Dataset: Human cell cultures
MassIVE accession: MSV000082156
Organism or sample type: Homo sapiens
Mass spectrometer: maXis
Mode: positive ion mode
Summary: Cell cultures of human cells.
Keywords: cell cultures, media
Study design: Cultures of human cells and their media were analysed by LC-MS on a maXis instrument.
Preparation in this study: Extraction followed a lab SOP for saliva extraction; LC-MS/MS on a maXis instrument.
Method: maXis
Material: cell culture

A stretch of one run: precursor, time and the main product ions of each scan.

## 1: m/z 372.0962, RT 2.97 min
mz 291.067 intensity 100
mz 116.074 intensity 71
mz 192.036 intensity 67
mz 328.102 intensity 60
mz 309.126 intensity 47
mz 177.104 intensity 22
mz 273.061 intensity 21
mz 197.987 intensity 20
mz 200.996 intensity 20
mz 193.040 intensity 17

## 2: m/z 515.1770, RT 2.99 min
mz 497.157 intensity 100
mz 335.105 intensity 48
mz 220.037 intensity 47
mz 217.066 intensity 46
mz 515.172 intensity 38
mz 195.081 intensity 22
mz 203.081 intensity 18
mz 301.118 intensity 17
mz 309.126 intensity 17
mz 344.145 intensity 17

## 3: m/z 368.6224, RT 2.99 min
mz 160.046 intensity 100
mz 349.823 intensity 35
mz 217.058 intensity 21
mz 220.044 intensity 19
mz 162.042 intensity 18
mz 362.726 intensity 17
mz 341.219 intensity 16
mz 232.147 intensity 15
mz 317.085 intensity 15
mz 217.093 intensity 14

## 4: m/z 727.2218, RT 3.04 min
mz 375.098 intensity 100
mz 253.130 intensity 82
mz 331.108 intensity 42
mz 353.113 intensity 32
mz 376.104 intensity 21
mz 254.133 intensity 15
mz 174.063 intensity 13
mz 354.123 intensity 12
mz 656.204 intensity 12
mz 309.124 intensity 10

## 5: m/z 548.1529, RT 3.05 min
mz 309.123 intensity 100
mz 353.115 intensity 97
mz 291.062 intensity 73
mz 273.057 intensity 65
mz 174.057 intensity 51
mz 292.077 intensity 42
mz 160.042 intensity 42
mz 177.100 intensity 32
mz 174.027 intensity 31
mz 537.019 intensity 28

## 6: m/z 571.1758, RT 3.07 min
mz 353.118 intensity 100
mz 309.125 intensity 58
mz 160.044 intensity 43
mz 174.061 intensity 38
mz 354.116 intensity 25
mz 220.046 intensity 15
mz 310.132 intensity 13
mz 263.122 intensity 12
mz 331.116 intensity 11
mz 176.054 intensity 11

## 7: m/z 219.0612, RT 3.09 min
mz 141.009 intensity 100
mz 159.022 intensity 90
mz 201.048 intensity 58
mz 199.107 intensity 51
mz 160.018 intensity 42
mz 202.048 intensity 38
mz 200.203 intensity 37
mz 201.140 intensity 33
mz 172.941 intensity 20

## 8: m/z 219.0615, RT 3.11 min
mz 201.048 intensity 100
mz 140.911 intensity 33
mz 167.107 intensity 28
mz 182.997 intensity 27
mz 140.044 intensity 25
mz 125.097 intensity 23
mz 141.017 intensity 21
mz 159.023 intensity 14
mz 160.022 intensity 6

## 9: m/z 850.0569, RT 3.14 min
mz 807.999 intensity 100
mz 850.055 intensity 24
mz 675.989 intensity 20
mz 563.986 intensity 18
mz 809.023 intensity 15
mz 530.585 intensity 15
mz 431.944 intensity 14
mz 254.980 intensity 12
mz 783.183 intensity 11
mz 534.265 intensity 11

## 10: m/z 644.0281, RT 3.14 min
mz 606.973 intensity 100
mz 527.599 intensity 97
mz 211.124 intensity 93
mz 589.271 intensity 89
mz 418.993 intensity 84
mz 626.567 intensity 84
mz 201.082 intensity 79
mz 608.831 intensity 77
mz 223.018 intensity 76
mz 227.073 intensity 71

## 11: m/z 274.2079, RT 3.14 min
mz 126.057 intensity 100
mz 256.066 intensity 70
mz 247.992 intensity 69
mz 256.198 intensity 64
mz 236.940 intensity 63
mz 167.035 intensity 53
mz 258.111 intensity 27

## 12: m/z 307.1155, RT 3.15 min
mz 307.111 intensity 100
mz 189.073 intensity 43
mz 91.057 intensity 14
mz 190.070 intensity 7
mz 243.114 intensity 6
mz 289.098 intensity 5
mz 243.095 intensity 5
mz 126.042 intensity 5
mz 249.117 intensity 5
mz 148.073 intensity 4

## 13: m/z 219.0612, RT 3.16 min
mz 219.058 intensity 100
mz 201.045 intensity 23
mz 102.091 intensity 7
mz 141.009 intensity 6

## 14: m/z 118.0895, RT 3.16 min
mz 118.085 intensity 100
mz 118.064 intensity 22

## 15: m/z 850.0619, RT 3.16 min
mz 807.993 intensity 100
mz 809.004 intensity 20
mz 828.813 intensity 17
mz 850.056 intensity 15
mz 167.082 intensity 12
mz 166.061 intensity 12
mz 735.372 intensity 11
mz 828.628 intensity 10
mz 805.107 intensity 10
mz 818.924 intensity 9

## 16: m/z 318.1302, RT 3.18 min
mz 273.069 intensity 100
mz 201.049 intensity 95
mz 318.128 intensity 85
mz 245.072 intensity 70
mz 219.057 intensity 41
mz 274.074 intensity 27
mz 202.049 intensity 21
mz 246.076 intensity 18
mz 243.158 intensity 8
mz 255.049 intensity 7

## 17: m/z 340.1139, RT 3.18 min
mz 267.054 intensity 100
mz 268.046 intensity 26
mz 273.084 intensity 22
mz 203.984 intensity 22
mz 160.045 intensity 19
mz 159.061 intensity 18
mz 136.073 intensity 17
mz 177.083 intensity 17
mz 147.051 intensity 17
mz 269.071 intensity 13

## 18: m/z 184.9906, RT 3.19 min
mz 161.104 intensity 100
mz 161.971 intensity 64
mz 163.118 intensity 52
mz 179.983 intensity 37
mz 123.120 intensity 32
mz 140.998 intensity 31
mz 109.064 intensity 28
mz 84.946 intensity 27
mz 156.145 intensity 27
mz 179.115 intensity 26

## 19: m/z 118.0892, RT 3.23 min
mz 118.088 intensity 100
mz 99.962 intensity 2

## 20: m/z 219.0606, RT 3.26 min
mz 219.057 intensity 100
mz 159.027 intensity 11
mz 104.105 intensity 7
mz 167.097 intensity 5

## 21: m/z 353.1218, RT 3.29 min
mz 309.126 intensity 100
mz 174.061 intensity 57
mz 160.047 intensity 49
mz 128.058 intensity 39
mz 217.070 intensity 23
mz 177.096 intensity 21
mz 129.055 intensity 19
mz 139.050 intensity 17
mz 273.088 intensity 16
mz 260.978 intensity 16

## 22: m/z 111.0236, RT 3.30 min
mz 98.516 intensity 100
mz 99.515 intensity 63
mz 108.519 intensity 52
mz 99.534 intensity 26
mz 108.533 intensity 21
mz 100.505 intensity 19
mz 100.637 intensity 4

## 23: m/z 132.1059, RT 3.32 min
mz 132.105 intensity 100
mz 86.099 intensity 53
mz 86.048 intensity 19
mz 114.969 intensity 18
mz 115.963 intensity 17
mz 112.968 intensity 14
mz 113.957 intensity 13
mz 112.016 intensity 12

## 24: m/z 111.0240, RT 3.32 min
mz 109.028 intensity 100
mz 98.008 intensity 95
mz 96.009 intensity 86
mz 97.028 intensity 66
mz 109.010 intensity 14

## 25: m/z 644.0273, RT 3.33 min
mz 640.626 intensity 100
mz 637.078 intensity 68
mz 532.454 intensity 64
mz 248.021 intensity 58
mz 186.098 intensity 55
mz 510.251 intensity 54
mz 626.334 intensity 54
mz 624.802 intensity 53
mz 237.131 intensity 50
mz 212.153 intensity 49

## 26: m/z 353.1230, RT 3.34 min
mz 309.128 intensity 100
mz 160.043 intensity 76
mz 353.119 intensity 55
mz 174.058 intensity 41
mz 128.051 intensity 25
mz 310.136 intensity 23
mz 261.025 intensity 20
mz 136.079 intensity 19
mz 100.043 intensity 14
mz 273.089 intensity 12

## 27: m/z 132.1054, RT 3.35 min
mz 132.102 intensity 100
mz 86.098 intensity 20
mz 113.967 intensity 14
mz 113.030 intensity 11
mz 90.965 intensity 11
mz 99.951 intensity 9
mz 126.966 intensity 8
mz 117.956 intensity 7
mz 115.961 intensity 7
mz 89.002 intensity 4

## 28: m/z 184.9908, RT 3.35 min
mz 179.984 intensity 100
mz 161.968 intensity 70
mz 163.116 intensity 38
mz 150.959 intensity 34
mz 132.967 intensity 33
mz 167.064 intensity 28
mz 133.977 intensity 28
mz 163.961 intensity 28
mz 162.019 intensity 27
mz 114.957 intensity 26

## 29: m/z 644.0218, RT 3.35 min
mz 286.166 intensity 100
mz 285.186 intensity 98
mz 496.257 intensity 98
mz 445.775 intensity 83
mz 622.285 intensity 79
mz 447.053 intensity 75
mz 455.231 intensity 75
mz 395.092 intensity 74
mz 225.094 intensity 71
mz 186.097 intensity 66

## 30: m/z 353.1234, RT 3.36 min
mz 309.129 intensity 100
mz 261.023 intensity 53
mz 160.042 intensity 51
mz 273.092 intensity 42
mz 174.059 intensity 33
mz 128.055 intensity 18
mz 136.076 intensity 10
mz 190.121 intensity 10
mz 274.096 intensity 10
mz 122.029 intensity 10
